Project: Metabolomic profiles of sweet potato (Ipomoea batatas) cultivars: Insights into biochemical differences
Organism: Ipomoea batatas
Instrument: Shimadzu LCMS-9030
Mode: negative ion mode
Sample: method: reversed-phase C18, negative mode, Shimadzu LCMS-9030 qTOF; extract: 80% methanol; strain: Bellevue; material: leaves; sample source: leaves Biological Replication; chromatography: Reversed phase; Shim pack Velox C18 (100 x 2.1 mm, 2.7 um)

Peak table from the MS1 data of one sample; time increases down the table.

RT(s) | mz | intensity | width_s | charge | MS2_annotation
404 | 578.8519 | 3.9e3 | 9 | - |
404 | 577.5457 | 4.1e3 | 1 | - |
405 | 577.7142 | 4.3e3 | 2 | - |
405 | 577.9493 | 5.4e3 | 8 | - |
405 | 578.0269 | 4.4e3 | 14 | - |
405 | 297.1532 | 4.0e3 | 11 | - |
406 | 578.4222 | 6.4e3 | 18 | - |
406 | 577.9992 | 6.2e3 | 13 | - |
406 | 577.6566 | 4.7e3 | 14 | - |
406 | 577.8403 | 4.4e3 | 4 | - |
406 | 579.1573 | 4.0e3 | 7 | - |
406 | 578.7900 | 4.0e3 | 16 | - |
406 | 595.2804 | 7.6e3 | 10 | - |
406 | 577.8956 | 5.4e3 | 5 | - |
406 | 578.9344 | 4.3e3 | 14 | - |
406 | 579.0542 | 4.3e3 | 13 | - |
406 | 578.0804 | 6.3e3 | 14 | - |
407 | 577.2706 | 5.7e5 | 20 | 1 |
407 | 577.7758 | 6.2e3 | 12 | 3 |
407 | 578.2204 | 4.6e3 | 15 | - |
407 | 577.6265 | 4.1e3 | 14 | - |
407 | 594.2781 | 2.8e4 | 10 | - |
407 | 580.2740 | 2.5e4 | 17 | 1 |
407 | 677.1957 | 8.8e3 | 7 | 1 |
407 | 578.0511 | 6.2e3 | 12 | - |
407 | 577.9194 | 5.1e3 | 8 | - |
407 | 578.8225 | 5.0e3 | 14 | - |
407 | 577.8654 | 5.0e3 | 7 | 2 |
407 | 578.9610 | 4.5e3 | 8 | - |
407 | 593.4234 | 4.4e3 | 5 | 1 |
407 | 579.9410 | 4.2e3 | 3 | - |
407 | 578.4773 | 4.1e3 | 14 | - |
407 | 578.7329 | 3.9e3 | 8 | - |
407 | 578.7018 | 3.8e3 | 14 | - |
407 | 578.1658 | 7.6e3 | 13 | - |
407 | 577.6890 | 4.6e3 | 14 | - |
407 | 577.4853 | 6.3e3 | 6 | - |
407 | 579.0204 | 4.0e3 | 12 | - |
408 | 577.5158 | 4.4e3 | 10 | - |
408 | 579.2724 | 1.1e5 | 17 | - |
408 | 577.8072 | 6.0e3 | 14 | 3 |
408 | 577.5797 | 5.6e3 | 14 | - |
408 | 693.1994 | 4.8e3 | 6 | - |
408 | 577.9726 | 5.6e3 | 12 | - |
408 | 578.9895 | 4.0e3 | 14 | - |
408 | 578.5056 | 3.7e3 | 15 | - |
408 | 593.2747 | 9.1e4 | 10 | - | LPI 18:3, C27H47O12P [M-H]-
408 | 578.4489 | 6.9e3 | 14 | - |
408 | 577.7462 | 4.7e3 | 13 | - |
408 | 578.3937 | 4.4e3 | 7 | - |
409 | 578.1950 | 6.0e3 | 8 | - |
409 | 577.5457 | 3.9e3 | 10 | - |
409 | 577.1327 | 2.5e4 | 1 | - |
411 | 577.1435 | 3.4e4 | 2 | - |
411 | 577.0656 | 6.3e3 | 2 | - |
411 | 593.4176 | 4.3e3 | 2 | - |
411 | 578.3938 | 4.1e3 | 3 | - |
412 | 699.3829 | 1.6e4 | 6 | 1 |
412 | 476.2776 | 8.8e3 | 7 | - | LPE 18:2, C23H44NO7P [M-H]-
413 | 529.3032 | 8.4e3 | 6 | 1 | C27H45O10-
414 | 577.1564 | 2.7e4 | 2 | - |
414 | 577.1427 | 3.8e4 | 4 | - |
414 | 553.2703 | 9.5e3 | 17 | - | C25H45O11S-
414 | 574.1893 | 5.3e3 | 8 | - |
415 | 577.1365 | 2.7e4 | 2 | - |
415 | 577.8973 | 4.1e3 | 5 | - |
416 | 474.2637 | 4.9e4 | 9 | - |
416 | 505.3039 | 7.1e3 | 6 | 1 |
416 | 554.2743 | 3.8e3 | 17 | - |
416 | 561.3295 | 5.4e4 | 6 | 1 |
416 | 475.2670 | 1.4e4 | 10 | - |
416 | 577.1887 | 9.3e3 | 2 | - |
416 | 551.3005 | 6.6e3 | 6 | 1 |
416 | 578.1099 | 4.0e3 | 3 | - |
420 | 593.2748 | 9.0e4 | 8 | 1 |
420 | 505.2583 | 1.0e4 | 8 | 1 |
421 | 578.1283 | 3.8e3 | 1 | - |
422 | 577.4404 | 4.7e3 | 2 | - |
422 | 432.2247 | 2.0e4 | 13 | 1 |
422 | 577.1379 | 5.1e3 | 2 | - |
422 | 499.2090 | 4.0e3 | 13 | - |
423 | 725.3985 | 7.5e3 | 6 | - |
423 | 431.2214 | 8.4e4 | 13 | - |
423 | 577.4147 | 3.8e3 | 5 | - |
424 | 443.2213 | 4.7e4 | 12 | 1 | C22H36O7P-
424 | 565.3355 | 6.2e3 | 8 | - |
425 | 505.3042 | 6.3e3 | 5 | 1 |
426 | 564.3324 | 2.0e4 | 9 | - | C26H50NO7P [M+HCOO]-
426 | 353.2012 | 3.8e3 | 9 | - |
427 | 521.2728 | 4.8e3 | 8 | - |
428 | 537.3294 | 1.0e4 | 5 | 1 |
428 | 520.2695 | 1.7e4 | 8 | - | C24H43NO9P-
430 | 563.3448 | 6.6e3 | 4 | - |
432 | 595.4392 | 5.7e3 | 6 | - |
432 | 580.4370 | 4.0e3 | 3 | - |
433 | 579.2859 | 1.8e5 | 11 | 1 |
433 | 582.2896 | 5.0e3 | 11 | - |
434 | 597.2962 | 1.3e4 | 9 | 1 |
434 | 581.2881 | 2.0e4 | 11 | - |
435 | 595.2904 | 1.8e5 | 9 | 1 | LPI 18:2, C27H49O12P [M-H]-
435 | 579.1464 | 4.3e3 | 2 | - |
437 | 663.2780 | 9.3e3 | 9 | - |
437 | 311.1691 | 1.7e4 | 15 | - | C17H27O3S-
438 | 397.2275 | 4.0e3 | 8 | - |
438 | 638.3659 | 1.2e4 | 5 | 1 |
438 | 579.1532 | 8.9e3 | 2 | - |
438 | 421.2277 | 7.8e3 | 5 | 1 |
438 | 377.1432 | 2.7e4 | 5 | 1 |
438 | 647.2734 | 9.7e3 | 10 | - |
438 | 396.1173 | 5.9e3 | 7 | - |
438 | 425.1488 | 5.8e3 | 5 | 1 |
439 | 277.2176 | 1.2e4 | 15 | - |
439 | 821.5350 | 4.8e3 | 7 | 1 |
439 | 809.4999 | 9.0e3 | 5 | 1 |
440 | 439.2475 | 5.3e3 | 5 | 1 |
440 | 819.5287 | 2.9e4 | 7 | 1 |
440 | 115.9203 | 5.3e3 | 8 | - |
440 | 445.3638 | 4.2e3 | 2 | - |
440 | 579.1692 | 6.1e3 | 2 | - |
440 | 579.4321 | 5.5e3 | 3 | - |
441 | 501.2247 | 4.0e3 | 4 | 1 |
441 | 544.2674 | 4.6e3 | 4 | - |
442 | 476.2792 | 1.4e5 | 8 | 1 | C23H43NO7P-
442 | 433.2370 | 8.3e4 | 7 | 1 |
443 | 576.2050 | 9.7e3 | 7 | 1 |
443 | 507.2739 | 1.0e4 | 9 | 1 |
443 | 293.1796 | 4.0e3 | 8 | 1 |
444 | 564.1367 | 5.6e3 | 16 | - |
444 | 278.1550 | 3.8e3 | 5 | - |
444 | 879.4821 | 1.2e4 | 10 | - |
444 | 445.5771 | 3.9e3 | 16 | 2 |
445 | 445.7856 | 6.5e3 | 9 | - |
445 | 445.8337 | 5.5e3 | 8 | - |
445 | 880.4856 | 5.5e3 | 10 | 1 |
445 | 445.9481 | 4.2e3 | 9 | - |
446 | 445.5101 | 6.4e3 | 9 | - |
446 | 445.2373 | 5.9e5 | 21 | - | C22H38O7P-
446 | 545.1626 | 7.1e4 | 10 | 1 |
446 | 913.4641 | 1.3e4 | 14 | 1 |
446 | 581.1843 | 6.0e3 | 8 | - |
446 | 445.6810 | 5.9e3 | 10 | - |
446 | 445.8060 | 5.1e3 | 7 | - |
446 | 891.4821 | 3.1e4 | 8 | 1 | C44H77O14P2-
446 | 445.9976 | 4.8e3 | 6 | 2 |
446 | 446.0230 | 4.7e3 | 9 | 2 |
447 | 482.2617 | 2.2e4 | 9 | 1 |
447 | 605.2425 | 4.3e3 | 10 | - |
447 | 446.2405 | 2.5e5 | 16 | 1 |
447 | 277.1540 | 1.9e4 | 13 | - |
447 | 445.7091 | 6.8e3 | 9 | - |
447 | 445.8799 | 5.4e3 | 7 | - |
448 | 448.2457 | 6.8e3 | 16 | - |
448 | 445.6543 | 4.8e3 | 10 | - |
448 | 555.4304 | 4.8e3 | 2 | 1 |
448 | 555.1579 | 8.4e3 | 2 | - |
448 | 445.4561 | 4.8e3 | 7 | - |
448 | 445.8534 | 4.2e3 | 6 | - |
448 | 445.9013 | 4.1e3 | 9 | - |
448 | 547.1654 | 9.0e3 | 9 | - |
449 | 445.6229 | 3.8e3 | 3 | - |
450 | 555.2858 | 2.1e5 | 8 | 1 |
451 | 571.2903 | 6.6e3 | 8 | - | LPI 16:0, C25H49O12P [M-H]-
452 | 555.1898 | 3.8e3 | 2 | - |
453 | 407.2213 | 1.1e4 | 10 | 1 |
453 | 555.1616 | 5.5e3 | 3 | - |
455 | 445.7352 | 4.5e3 | 2 | - |
455 | 514.2280 | 5.6e3 | 21 | 1 |
455 | 581.2113 | 4.2e3 | 9 | - |
456 | 379.1588 | 5.9e3 | 6 | - |
456 | 398.1330 | 5.1e3 | 6 | 1 |
456 | 326.1881 | 4.0e3 | 14 | - |
456 | 513.2247 | 2.0e4 | 21 | - | C23H39NaO9P-
456 | 325.1847 | 1.9e4 | 15 | - |
458 | 445.9761 | 4.0e3 | 1 | - |
458 | 555.1753 | 6.1e3 | 1 | - |
459 | 482.2617 | 3.4e4 | 9 | - |
459 | 277.1549 | 6.8e3 | 2 | - |
459 | 409.2369 | 1.1e4 | 13 | - |
459 | 623.2735 | 4.8e3 | 15 | 1 |
459 | 549.2459 | 5.4e3 | 9 | 1 |
460 | 481.2583 | 1.4e5 | 9 | - | LPG 16:1, C22H43O9P [M-H]-
460 | 555.4312 | 5.4e3 | 2 | - |
461 | 277.1540 | 5.2e3 | 2 | - |
461 | 555.1689 | 4.7e3 | 2 | - |
462 | 483.4077 | 4.3e3 | 7 | 1 |
462 | 583.1994 | 4.6e3 | 13 | - |
462 | 452.2791 | 7.0e3 | 8 | 1 | C21H43NO7P-
462 | 481.3907 | 4.6e3 | 7 | - |
463 | 484.2773 | 3.3e4 | 9 | 1 |
464 | 483.2737 | 1.4e5 | 9 | - |
464 | 584.3050 | 4.0e3 | 9 | 1 |
464 | 581.3016 | 1.5e5 | 9 | 1 |
464 | 571.2902 | 4.6e3 | 8 | 1 | LPI 16:0, C25H49O12P [M-H]-
464 | 598.3092 | 4.5e3 | 7 | - |
464 | 649.2891 | 4.7e3 | 7 | 1 |
465 | 551.2615 | 5.1e3 | 8 | 1 |
465 | 597.3061 | 1.4e4 | 6 | - | LPI 18:1, C27H51O12P [M-H]-
466 | 445.3704 | 4.5e3 | 1 | - |
467 | 547.3055 | 4.2e4 | 8 | 1 |
467 | 581.4478 | 5.1e3 | 7 | - |
